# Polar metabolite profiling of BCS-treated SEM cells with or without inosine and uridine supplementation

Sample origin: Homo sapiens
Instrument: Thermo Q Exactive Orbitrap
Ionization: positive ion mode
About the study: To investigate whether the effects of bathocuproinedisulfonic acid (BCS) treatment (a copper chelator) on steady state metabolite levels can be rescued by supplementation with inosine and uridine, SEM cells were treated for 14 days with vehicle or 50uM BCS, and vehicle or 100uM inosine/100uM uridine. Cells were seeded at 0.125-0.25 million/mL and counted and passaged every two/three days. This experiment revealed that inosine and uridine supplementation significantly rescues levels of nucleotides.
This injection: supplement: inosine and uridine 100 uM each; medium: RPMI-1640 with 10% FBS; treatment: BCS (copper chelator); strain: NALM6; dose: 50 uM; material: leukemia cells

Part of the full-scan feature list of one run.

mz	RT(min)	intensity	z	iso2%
201.087	4.16	6.8e5	-	-
694.420	4.16	1.2e5	-	-
90.546	4.16	1.0e5	-	-
242.175	4.16	1.0e5	-	-
692.404	4.16	9.4e4	-	-
424.363	4.16	8.2e4	-	-
90.055	4.16	7.8e4	-	-
141.138	4.18	4.1e5	-	-
560.326	4.18	1.0e5	-	-
192.138	4.18	8.0e4	-	-
205.071	4.20	1.4e5	-	-
815.631	4.20	8.8e4	-	-
158.190	4.21	2.1e5	-	-
71.939	4.21	2.0e5	-	-
371.314	4.21	1.4e5	-	-
123.080	4.21	1.1e5	-	-
577.413	4.21	9.5e4	-	-
213.160	4.21	9.1e4	-	-
127.050	4.21	6.5e4	-	-
132.096	4.23	2.6e5	-	-
84.620	4.23	1.1e5	-	-
148.097	4.23	1.0e5	-	-
210.043	4.23	1.0e5	-	-
476.307	4.23	8.4e4	-	-
648.379	4.23	7.4e4	-	-
83.060	4.25	6.3e5	-	-
350.985	4.25	2.3e5	-	-
351.009	4.25	1.0e5	-	-
461.207	4.25	9.5e4	-	-
621.438	4.25	8.4e4	-	-
199.144	4.25	7.4e4	-	-
144.102	4.27	2.6e5	-	-
561.049	4.27	1.1e5	-	-
138.043	4.27	1.0e5	-	-
420.318	4.27	9.7e4	-	-
200.184	4.27	9.7e4	-	-
308.097	4.27	8.6e4	-	-
157.061	4.27	7.2e4	-	-
414.221	4.29	4.1e5	-	-
270.315	4.29	2.4e5	-	-
294.115	4.29	1.2e5	-	-
350.326	4.29	1.0e5	-	-
166.050	4.29	6.5e4	-	-
90.329	4.29	5.8e4	-	-
369.352	4.29	5.7e4	-	-
414.229	4.31	6.3e5	-	-
417.996	4.31	3.7e5	-	-
413.770	4.31	3.3e5	-	-
830.904	4.31	1.3e5	-	-
90.547	4.31	1.3e5	-	-
114.055	4.31	8.9e4	-	-
174.185	4.31	8.3e4	-	-
797.621	4.31	8.1e4	-	-
778.571	4.31	7.6e4	-	-
447.346	4.31	7.6e4	-	-
413.781	4.33	6.1e5	1	-
395.994	4.33	1.7e5	-	-
604.353	4.33	1.3e5	-	-
379.971	4.35	4.6e5	-	-
132.097	4.35	3.2e5	-	-
132.061	4.35	1.9e5	-	-
269.210	4.35	9.4e4	-	-
203.062	4.35	9.1e4	-	-
681.482	4.35	8.6e4	-	-
419.112	4.35	7.3e4	-	-
404.308	4.35	5.8e4	-	-
150.128	4.37	2.0e5	-	-
315.174	4.37	1.0e5	-	-
305.268	4.37	9.9e4	-	-
355.111	4.37	7.5e4	-	-
86.075	4.37	6.9e4	-	-
235.081	4.37	6.3e4	-	-
152.070	4.39	8.2e4	-	-
133.102	4.39	7.6e4	-	-
194.118	4.39	7.1e4	-	-
71.939	4.41	1.7e5	-	-
90.055	4.41	6.4e4	-	-
418.008	4.43	5.0e5	-	-
544.033	4.43	4.9e5	1	-
413.951	4.43	4.5e5	-	-
90.108	4.43	4.4e5	-	-
414.050	4.43	4.3e5	-	-
103.500	4.43	3.8e5	-	-
414.066	4.43	2.0e5	-	-
90.218	4.43	1.5e5	-	-
206.102	4.43	1.3e5	-	-
173.088	4.43	9.4e4	-	-
614.483	4.43	9.3e4	-	-
368.264	4.43	9.0e4	-	-
190.107	4.43	8.9e4	-	-
290.240	4.43	8.9e4	-	-
800.613	4.43	8.7e4	-	-
142.123	4.43	7.2e4	-	-
156.029	4.43	6.9e4	-	-
155.107	4.43	6.3e4	-	-
413.968	4.44	6.9e5	-	-
248.149	4.44	1.0e5	-	-
283.175	4.44	8.5e4	-	-
180.175	4.44	7.2e4	-	-
164.143	4.46	1.5e5	-	-
